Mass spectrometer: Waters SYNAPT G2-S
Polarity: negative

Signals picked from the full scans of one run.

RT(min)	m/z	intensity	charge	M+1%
11.81	178.050	2.3e2	-	-
11.85	120.056	2.9e2	-	-
11.85	135.970	2.9e2	-	-
11.85	158.046	2.5e2	-	-
11.86	529.298	6.0e2	-	-
11.86	200.985	3.7e2	-	-
11.86	573.325	3.6e2	-	-
11.86	147.067	2.8e2	-	-
11.88	367.212	5.2e2	1	27
11.88	383.185	3.7e2	-	-
11.88	617.349	2.1e2	-	-
11.90	551.040	2.7e2	-	-
11.90	356.157	2.2e2	-	-
11.93	218.985	2.8e2	-	-
11.96	438.948	2.7e2	-	-
11.96	356.160	2.2e2	-	-
11.98	379.152	6.2e2	1	29
12.01	218.996	6.5e2	-	-
12.01	353.138	3.0e2	-	-
12.03	341.140	2.6e2	-	-
12.05	320.932	4.7e2	-	-
12.06	411.237	4.0e2	-	-
12.06	172.063	2.5e2	-	-
12.06	571.283	2.2e2	-	-
12.06	417.177	2.2e2	-	-
12.11	405.187	2.8e2	-	-
12.11	173.998	2.6e2	-	-
12.13	307.192	1.1e3	1	22
12.13	189.038	7.2e2	-	-
12.13	422.979	5.9e2	-	-
12.16	266.148	3.6e2	-	-
12.16	158.047	2.2e2	-	-
12.18	400.992	2.2e2	-	-
12.23	109.934	3.8e2	-	-
12.23	279.161	2.5e2	-	-
12.25	438.946	5.2e2	-	-
12.26	391.220	6.7e2	-	-
12.26	125.928	3.1e2	-	-
12.26	180.972	2.2e2	-	-
12.29	530.060	2.8e2	-	-
